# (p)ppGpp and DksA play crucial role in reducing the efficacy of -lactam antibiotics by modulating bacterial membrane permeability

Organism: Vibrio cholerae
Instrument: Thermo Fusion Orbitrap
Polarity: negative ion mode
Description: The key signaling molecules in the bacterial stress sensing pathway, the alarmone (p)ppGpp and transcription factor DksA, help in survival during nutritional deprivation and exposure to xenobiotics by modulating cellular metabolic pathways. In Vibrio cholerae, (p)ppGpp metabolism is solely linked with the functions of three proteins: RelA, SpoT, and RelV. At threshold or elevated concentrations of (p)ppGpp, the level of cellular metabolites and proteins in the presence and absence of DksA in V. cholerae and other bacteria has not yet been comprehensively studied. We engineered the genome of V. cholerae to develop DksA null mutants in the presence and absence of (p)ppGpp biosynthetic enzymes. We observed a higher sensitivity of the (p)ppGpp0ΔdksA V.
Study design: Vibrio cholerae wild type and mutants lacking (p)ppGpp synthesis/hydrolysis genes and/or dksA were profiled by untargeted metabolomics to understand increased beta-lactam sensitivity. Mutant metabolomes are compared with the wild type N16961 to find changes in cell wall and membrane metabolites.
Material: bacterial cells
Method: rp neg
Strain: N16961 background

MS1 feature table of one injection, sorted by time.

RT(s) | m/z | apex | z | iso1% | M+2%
529 | 327.0050 | 2.0e4 | - | - | -
529 | 391.8970 | 1.7e4 | - | - | -
529 | 578.8690 | 1.7e4 | - | - | -
529 | 582.8810 | 1.6e4 | - | - | -
529 | 397.0306 | 1.5e4 | - | - | -
529 | 298.9966 | 1.3e4 | - | - | -
529 | 279.1275 | 1.3e4 | - | - | -
529 | 383.0513 | 1.3e4 | - | - | -
529 | 335.0338 | 1.2e4 | - | - | -
529 | 395.0349 | 8.3e3 | - | - | -
529 | 155.0097 | 8.1e3 | - | - | -
531 | 121.9439 | 3.4e4 | - | - | -
531 | 362.9411 | 3.4e4 | - | - | -
531 | 289.0080 | 3.3e4 | - | - | -
531 | 374.9067 | 3.2e4 | - | - | -
531 | 324.9931 | 2.2e4 | - | - | -
531 | 267.0063 | 2.2e4 | - | - | -
531 | 218.9887 | 2.1e4 | - | - | -
531 | 255.9220 | 2.0e4 | - | - | -
531 | 224.9793 | 1.7e4 | - | - | -
531 | 392.0050 | 1.7e4 | - | - | -
531 | 537.9006 | 1.7e4 | - | - | -
531 | 351.0449 | 1.4e4 | - | - | -
531 | 445.0317 | 1.4e4 | - | - | -
531 | 265.0108 | 1.3e4 | - | - | -
531 | 504.8647 | 1.2e4 | - | - | -
531 | 605.8882 | 1.1e4 | - | - | -
531 | 393.8940 | 9.7e3 | - | - | -
531 | 340.8996 | 9.1e3 | - | - | -
531 | 386.0091 | 8.5e3 | - | - | -
533 | 223.0974 | 2.7e4 | - | - | -
533 | 368.8898 | 2.0e4 | - | - | -
533 | 353.0245 | 1.6e4 | - | - | -
535 | 415.0213 | 2.6e4 | - | - | -
535 | 429.0367 | 1.5e4 | - | - | -
535 | 229.0094 | 1.4e4 | - | - | -
535 | 269.0220 | 1.1e4 | - | - | -
535 | 298.8875 | 1.1e4 | - | - | -
535 | 487.0038 | 1.1e4 | - | - | -
536 | 322.9773 | 2.9e4 | - | - | -
536 | 157.0117 | 2.7e4 | - | - | -
536 | 343.0195 | 2.7e4 | - | - | -
536 | 588.8980 | 1.8e4 | - | - | -
536 | 321.0142 | 1.7e4 | - | - | -
536 | 243.9563 | 1.6e4 | - | - | -
536 | 94.9948 | 1.6e4 | - | - | -
536 | 243.0062 | 1.6e4 | - | - | -
536 | 92.9278 | 1.4e4 | - | - | -
536 | 527.8719 | 1.1e4 | - | - | -
536 | 289.0281 | 9.9e3 | - | - | -
538 | 166.0508 | 3.2e4 | - | - | -
538 | 307.0185 | 2.5e4 | - | - | -
538 | 481.0118 | 2.3e4 | - | - | -
538 | 240.9288 | 2.0e4 | - | - | -
538 | 254.9863 | 1.9e4 | - | - | -
538 | 220.9843 | 1.9e4 | - | - | -
538 | 463.0214 | 1.7e4 | - | - | -
538 | 317.0230 | 1.6e4 | - | - | -
538 | 270.9812 | 1.5e4 | - | - | -
538 | 349.0293 | 1.4e4 | - | - | -
538 | 266.9863 | 9.4e3 | - | - | -
538 | 572.8523 | 8.7e3 | - | - | -
540 | 283.0014 | 3.3e4 | - | - | -
540 | 274.9924 | 3.1e4 | - | - | -
540 | 344.9964 | 2.9e4 | - | - | -
540 | 303.0074 | 2.8e4 | - | - | -
540 | 447.0274 | 2.7e4 | - | - | -
540 | 371.0150 | 2.4e4 | - | - | -
540 | 401.0417 | 2.1e4 | - | - | -
540 | 308.9164 | 1.7e4 | - | - | -
540 | 376.9038 | 1.2e4 | - | - | -
540 | 301.0076 | 1.2e4 | - | - | -
540 | 409.9955 | 1.1e4 | - | - | -
540 | 477.0380 | 1.0e4 | - | - | -
540 | 301.0282 | 1.0e4 | - | - | -
540 | 327.9921 | 1.0e4 | - | - | -
540 | 475.0223 | 9.9e3 | - | - | -
540 | 367.0399 | 9.5e3 | - | - | -
542 | 389.0055 | 3.5e4 | - | - | -
542 | 287.0125 | 3.4e4 | - | - | -
542 | 365.0041 | 3.1e4 | - | - | -
542 | 315.0075 | 2.5e4 | - | - | -
542 | 316.9869 | 2.2e4 | - | - | -
542 | 375.0258 | 1.6e4 | - | - | -
542 | 379.9312 | 1.5e4 | - | - | -
542 | 459.8843 | 1.4e4 | - | - | -
542 | 352.9122 | 1.2e4 | - | - | -
542 | 275.0123 | 1.2e4 | - | - | -
543 | 335.0137 | 3.3e4 | - | - | -
543 | 272.9968 | 3.1e4 | - | - | -
543 | 294.9536 | 3.1e4 | - | - | -
543 | 394.8910 | 2.9e4 | - | - | -
543 | 520.9104 | 2.8e4 | - | - | -
543 | 367.0198 | 2.8e4 | - | - | -
543 | 404.9806 | 2.7e4 | - | - | -
543 | 113.9888 | 2.7e4 | - | - | -
543 | 286.9923 | 2.6e4 | - | - | -
543 | 271.0012 | 2.4e4 | - | - | -
543 | 319.0186 | 2.3e4 | - | - | -
543 | 347.0136 | 2.1e4 | - | - | -
543 | 236.9793 | 1.8e4 | - | - | -
543 | 385.0309 | 1.4e4 | - | - | -
543 | 481.2574 | 1.3e4 | - | - | -
545 | 104.9537 | 3.5e4 | - | - | -
545 | 312.9900 | 2.8e4 | - | - | -
545 | 174.0019 | 1.9e4 | - | - | -
545 | 372.9743 | 1.3e4 | - | - | -
545 | 170.9442 | 1.3e4 | - | - | -
545 | 415.0575 | 1.1e4 | - | - | -
545 | 537.0003 | 1.1e4 | - | - | -
547 | 162.9823 | 2.9e4 | - | - | -
547 | 214.9937 | 2.2e4 | - | - | -
547 | 293.0027 | 1.9e4 | - | - | -
547 | 292.9827 | 1.7e4 | - | - | -
547 | 299.0123 | 1.7e4 | - | - | -
547 | 427.0212 | 1.6e4 | - | - | -
547 | 527.0347 | 1.4e4 | - | - | -
547 | 271.0175 | 1.3e4 | - | - | -
549 | 497.0241 | 3.1e4 | - | - | -
549 | 258.9812 | 2.9e4 | - | - | -
549 | 442.8941 | 2.4e4 | - | - | -
549 | 339.0048 | 2.4e4 | - | - | -
549 | 433.0481 | 2.3e4 | - | - | -
549 | 435.0272 | 1.6e4 | - | - | -
549 | 313.0084 | 1.5e4 | - | - | -
549 | 296.8905 | 1.5e4 | - | - | -
549 | 402.9850 | 1.2e4 | - | - | -
551 | 318.9985 | 2.0e4 | - | - | -
551 | 366.9837 | 2.0e4 | - | - | -
551 | 465.0542 | 1.5e4 | - | - | -
551 | 359.0128 | 1.5e4 | - | - | -
551 | 230.9860 | 1.3e4 | - | - | -
551 | 381.0355 | 1.2e4 | - | - | -
551 | 533.0247 | 1.1e4 | - | - | -
551 | 216.9372 | 9.6e3 | - | - | -
552 | 436.9868 | 3.2e4 | - | - | -
552 | 317.0028 | 3.0e4 | - | - | -
552 | 321.2107 | 2.0e4 | - | - | -
552 | 398.9900 | 1.9e4 | - | - | -
552 | 178.9937 | 1.4e4 | - | - | -
552 | 416.9808 | 1.4e4 | - | - | -
552 | 484.9882 | 1.2e4 | - | - | -
554 | 296.9778 | 2.7e4 | - | - | -
554 | 463.1612 | 2.4e4 | - | - | -
554 | 339.0247 | 1.5e4 | - | - | -
554 | 443.0321 | 1.0e4 | - | - | -
556 | 397.0104 | 3.2e4 | - | - | -
556 | 393.0162 | 2.7e4 | - | - | -
556 | 421.0112 | 2.7e4 | - | - | -
556 | 483.0449 | 2.6e4 | - | - | -
556 | 399.0261 | 2.5e4 | - | - | -
556 | 368.9993 | 2.4e4 | - | - | -
556 | 431.0323 | 2.4e4 | - | - | -
556 | 379.0197 | 1.8e4 | - | - | -
558 | 377.0039 | 2.6e4 | - | - | -
558 | 463.0018 | 2.5e4 | - | - | -
558 | 403.0212 | 2.2e4 | - | - | -
558 | 613.0122 | 1.9e4 | - | - | -
558 | 312.9919 | 1.9e4 | - | - | -
558 | 295.0018 | 1.8e4 | - | - | -
558 | 577.0311 | 1.7e4 | - | - | -
558 | 425.0228 | 1.6e4 | - | - | -
558 | 334.9774 | 1.2e4 | - | - | -
558 | 583.0223 | 1.2e4 | - | - | -
559 | 290.9874 | 2.9e4 | - | - | -
559 | 453.0177 | 2.3e4 | - | - | -
559 | 479.0336 | 2.0e4 | - | - | -
559 | 349.0088 | 1.9e4 | - | - | -
559 | 511.0396 | 1.6e4 | - | - | -
559 | 330.9824 | 1.5e4 | - | - | -
559 | 391.0200 | 1.5e4 | - | - | -
559 | 336.9892 | 1.5e4 | - | - | -
559 | 308.9779 | 1.5e4 | - | - | -
559 | 327.0079 | 1.3e4 | - | - | -
559 | 363.0245 | 1.1e4 | - | - | -
561 | 357.0154 | 3.2e4 | - | - | -
561 | 400.9854 | 3.1e4 | - | - | -
561 | 363.0054 | 3.0e4 | - | - | -
561 | 561.0363 | 2.8e4 | - | - | -
561 | 471.0080 | 2.7e4 | - | - | -
561 | 429.0166 | 2.7e4 | - | - | -
561 | 250.9950 | 2.6e4 | - | - | -
561 | 481.0291 | 2.6e4 | - | - | -
561 | 445.0112 | 2.4e4 | - | - | -
561 | 424.9863 | 2.3e4 | - | - | -
561 | 409.0104 | 2.1e4 | - | - | -
561 | 401.0050 | 2.0e4 | - | - | -
561 | 345.0148 | 1.8e4 | - | - | -
561 | 411.0259 | 1.8e4 | - | - | -
561 | 543.0457 | 1.7e4 | - | - | -
561 | 467.0333 | 1.6e4 | - | - | -
561 | 463.0385 | 1.6e4 | - | - | -
561 | 488.0236 | 1.4e4 | - | - | -
561 | 559.0410 | 1.3e4 | - | - | -
563 | 356.9956 | 3.2e4 | - | - | -
563 | 392.9806 | 2.8e4 | - | - | -
563 | 529.0301 | 2.6e4 | - | - | -
563 | 366.9994 | 2.5e4 | - | - | -
563 | 381.0152 | 2.3e4 | - | - | -
563 | 515.0510 | 2.0e4 | - | - | -
563 | 369.0155 | 1.9e4 | - | - | -
563 | 457.0289 | 1.9e4 | - | - | -
563 | 454.9778 | 1.4e4 | - | - | -
565 | 332.9792 | 2.3e4 | - | - | -
565 | 362.9879 | 2.3e4 | - | - | -
565 | 336.9731 | 1.7e4 | - | - | -
565 | 474.0081 | 1.1e4 | - | - | -
567 | 344.9791 | 2.9e4 | - | - | -
567 | 406.9763 | 2.1e4 | - | - | -
567 | 401.0215 | 2.1e4 | - | - | -
567 | 298.9761 | 1.4e4 | - | - | -
568 | 384.9902 | 2.6e4 | - | - | -
570 | 428.9973 | 3.3e4 | - | - | -
570 | 364.9849 | 3.1e4 | - | - | -
570 | 330.9996 | 2.6e4 | - | - | -
570 | 485.0240 | 2.6e4 | - | - | -
570 | 387.0059 | 2.6e4 | - | - | -
570 | 443.0131 | 2.5e4 | - | - | -
570 | 407.0142 | 2.0e4 | - | - | -
570 | 413.0215 | 1.8e4 | - | - | -
570 | 441.0163 | 1.7e4 | - | - | -
570 | 342.9796 | 1.7e4 | - | - | -
570 | 389.0242 | 1.6e4 | - | - | -
572 | 380.9962 | 3.3e4 | - | - | -
572 | 579.0270 | 3.2e4 | - | - | -
572 | 394.9946 | 2.9e4 | - | - | -
572 | 379.1563 | 2.6e4 | - | - | -
572 | 535.0205 | 2.5e4 | - | - | -
572 | 493.0291 | 1.8e4 | - | - | -
572 | 541.0300 | 1.8e4 | - | - | -
572 | 448.9863 | 1.8e4 | - | - | -
572 | 160.8419 | 1.5e4 | - | - | -
574 | 488.9984 | 3.3e4 | - | - | -
574 | 439.0012 | 2.9e4 | - | - | -
574 | 475.0195 | 2.6e4 | - | - | -
574 | 661.0304 | 2.5e4 | - | - | -
574 | 459.0072 | 2.3e4 | - | - | -
574 | 395.0124 | 2.2e4 | - | - | -
574 | 486.9836 | 2.2e4 | - | - | -
574 | 461.0229 | 2.0e4 | - | - | -
574 | 473.0232 | 1.5e4 | - | - | -
574 | 695.0157 | 1.5e4 | - | - | -
574 | 499.0396 | 1.4e4 | - | - | -
575 | 404.9968 | 3.3e4 | - | - | -
575 | 565.0478 | 3.3e4 | - | - | -
575 | 352.9840 | 2.9e4 | - | - | -
575 | 431.0123 | 2.7e4 | - | - | -
575 | 456.9916 | 2.6e4 | - | - | -
575 | 480.9925 | 2.4e4 | - | - | -
575 | 439.0190 | 2.3e4 | - | - | -
575 | 595.0216 | 1.9e4 | - | - | -
575 | 418.9761 | 1.7e4 | - | - | -
575 | 483.0261 | 1.6e4 | - | - | -
577 | 531.0260 | 3.4e4 | - | - | -
577 | 493.0100 | 3.4e4 | - | - | -
577 | 482.9887 | 3.2e4 | - | - | -
577 | 629.0240 | 3.0e4 | - | - | -
577 | 503.0143 | 3.0e4 | - | - | -
577 | 461.0038 | 3.0e4 | - | - | -
577 | 368.9793 | 2.9e4 | - | - | -
577 | 449.1502 | 2.9e4 | - | - | -
577 | 348.9903 | 2.9e4 | - | - | -
577 | 647.0506 | 2.7e4 | - | - | -
577 | 545.0416 | 2.7e4 | - | - | -
577 | 451.0187 | 2.5e4 | - | - | -
577 | 477.0170 | 2.2e4 | - | - | -
577 | 418.9935 | 2.0e4 | - | - | -
577 | 547.0572 | 2.0e4 | - | - | -
577 | 549.0359 | 1.9e4 | - | - | -
577 | 509.0234 | 1.9e4 | - | - | -
577 | 433.0279 | 1.7e4 | - | - | -
577 | 677.0250 | 1.5e4 | - | - | -
577 | 489.0352 | 1.4e4 | - | - | -
579 | 457.0094 | 3.2e4 | - | - | -
579 | 497.0044 | 3.2e4 | - | - | -
579 | 521.0048 | 3.2e4 | - | - | -
579 | 577.0113 | 3.1e4 | - | - | -
579 | 444.9917 | 2.8e4 | - | - | -
579 | 413.0043 | 2.7e4 | - | - | -
579 | 543.0262 | 2.7e4 | - | - | -
579 | 562.9956 | 2.7e4 | - | - | -
579 | 412.9854 | 2.7e4 | - | - | -
579 | 479.0136 | 2.6e4 | - | - | -
579 | 427.0009 | 2.5e4 | - | - | -
579 | 571.0016 | 2.5e4 | - | - | -
579 | 513.0353 | 2.3e4 | - | - | -
579 | 476.9795 | 2.3e4 | - | - | -
579 | 659.0146 | 2.2e4 | - | - | -
579 | 643.0393 | 2.2e4 | - | - | -
579 | 320.9779 | 2.0e4 | - | - | -
579 | 620.9985 | 2.0e4 | - | - | -
579 | 593.0425 | 1.8e4 | - | - | -
579 | 641.0236 | 1.8e4 | - | - | -
579 | 675.0264 | 1.8e4 | - | - | -
579 | 663.0089 | 1.8e4 | - | - | -
579 | 673.0304 | 1.7e4 | - | - | -
579 | 498.9837 | 1.7e4 | - | - | -
579 | 474.9824 | 1.7e4 | - | - | -
579 | 526.9768 | 1.7e4 | - | - | -
579 | 675.0454 | 1.7e4 | - | - | -
579 | 631.0028 | 1.6e4 | - | - | -
581 | 547.0208 | 3.4e4 | - | - | -
581 | 649.0107 | 3.3e4 | - | - | -
581 | 449.0029 | 3.2e4 | - | - | -
581 | 495.0076 | 2.9e4 | - | - | -
581 | 679.0210 | 2.9e4 | - | - | -
581 | 506.9888 | 2.9e4 | - | - | -
581 | 635.0145 | 2.8e4 | - | - | -
581 | 414.9818 | 2.7e4 | - | - | -
581 | 538.9955 | 2.6e4 | - | - | -
581 | 558.9827 | 2.6e4 | - | - | -
581 | 603.0086 | 2.6e4 | - | - | -
581 | 611.0334 | 2.5e4 | - | - | -
581 | 711.0274 | 2.5e4 | - | - | -
581 | 679.0568 | 2.4e4 | - | - | -
581 | 567.0268 | 2.3e4 | - | - | -
581 | 422.9880 | 2.2e4 | - | - | -
581 | 438.9826 | 2.0e4 | - | - | -
581 | 667.0210 | 1.7e4 | - | - | -
581 | 644.9992 | 1.7e4 | - | - | -
581 | 527.0509 | 1.6e4 | - | - | -
581 | 607.0383 | 1.5e4 | - | - | -
581 | 521.0415 | 1.4e4 | - | - | -
581 | 689.0246 | 1.4e4 | - | - | -
583 | 663.0264 | 3.2e4 | - | - | -
583 | 466.9939 | 3.2e4 | - | - | -
583 | 665.0053 | 2.9e4 | - | - | -
583 | 518.9897 | 2.9e4 | - | - | -
583 | 597.0543 | 2.6e4 | - | - | -
583 | 507.0258 | 2.6e4 | - | - | -
583 | 446.9880 | 2.5e4 | - | - | -
583 | 593.0231 | 2.4e4 | - | - | -
583 | 643.0204 | 2.4e4 | - | - | -
583 | 425.0044 | 2.4e4 | - | - | -
583 | 491.0134 | 2.3e4 | - | - | -
583 | 713.0234 | 2.2e4 | - | - | -
583 | 693.0366 | 2.2e4 | - | - | -
583 | 517.0299 | 2.1e4 | - | - | -
583 | 612.9929 | 2.1e4 | - | - | -
583 | 589.0298 | 2.0e4 | - | - | -
583 | 639.0266 | 2.0e4 | - | - | -
583 | 677.0058 | 1.9e4 | - | - | -
583 | 729.0175 | 1.9e4 | - | - | -
583 | 591.0266 | 1.9e4 | - | - | -
583 | 462.9824 | 1.9e4 | - | - | -
583 | 629.0600 | 1.9e4 | - | - | -
583 | 402.9808 | 1.7e4 | - | - | -
583 | 727.0389 | 1.6e4 | - | - | -
583 | 709.0480 | 1.5e4 | - | - | -
583 | 715.0024 | 1.5e4 | - | - | -
583 | 496.9850 | 1.5e4 | - | - | -
583 | 625.0484 | 1.4e4 | - | - | -
583 | 743.0336 | 1.4e4 | - | - | -
583 | 641.0047 | 1.4e4 | - | - | -
584 | 632.9991 | 3.4e4 | - | - | -
584 | 600.9927 | 3.0e4 | - | - | -
584 | 645.0357 | 3.0e4 | - | - | -
584 | 430.9951 | 2.9e4 | - | - | -
584 | 525.0164 | 2.9e4 | - | - | -
584 | 489.0158 | 2.9e4 | - | - | -
584 | 526.9949 | 2.9e4 | - | - | -
584 | 575.0141 | 2.8e4 | - | - | -
584 | 553.0111 | 2.8e4 | - | - | -
584 | 697.0480 | 2.7e4 | - | - | -
584 | 519.0073 | 2.7e4 | - | - | -
584 | 681.0170 | 2.7e4 | - | - | -
584 | 476.9980 | 2.6e4 | - | - | -
584 | 677.0420 | 2.5e4 | - | - | -
584 | 585.0177 | 2.3e4 | - | - | -
584 | 478.9944 | 2.3e4 | - | - | -
584 | 523.0194 | 2.3e4 | - | - | -
584 | 568.9866 | 2.3e4 | - | - | -
584 | 627.0450 | 2.2e4 | - | - | -
584 | 691.0211 | 2.2e4 | - | - | -
584 | 625.0293 | 2.2e4 | - | - | -
584 | 697.0115 | 2.2e4 | - | - | -
584 | 773.4706 | 2.1e4 | - | - | -
584 | 824.4678 | 2.0e4 | - | - | -
584 | 539.0328 | 2.0e4 | - | - | -
584 | 577.0476 | 2.0e4 | - | - | -
584 | 573.0171 | 2.0e4 | - | - | -
584 | 653.0052 | 2.0e4 | - | - | -
584 | 591.0083 | 2.0e4 | - | - | -
584 | 495.0271 | 2.0e4 | - | - | -
584 | 625.0112 | 1.9e4 | - | - | -
584 | 471.0251 | 1.9e4 | - | - | -
584 | 661.0664 | 1.9e4 | - | - | -
584 | 525.0355 | 1.8e4 | - | - | -
584 | 650.9904 | 1.8e4 | - | - | -
584 | 523.3043 | 1.7e4 | - | - | -
584 | 579.0637 | 1.7e4 | - | - | -
584 | 699.0075 | 1.7e4 | - | - | -
584 | 542.9890 | 1.5e4 | - | - | -
584 | 623.0327 | 1.4e4 | - | - | -
584 | 631.0393 | 1.4e4 | - | - | -
584 | 611.0694 | 1.3e4 | - | - | -
584 | 641.0609 | 1.3e4 | - | - | -
586 | 551.0131 | 3.2e4 | - | - | -
586 | 507.0064 | 3.1e4 | - | - | -
586 | 533.0223 | 3.1e4 | - | - | -
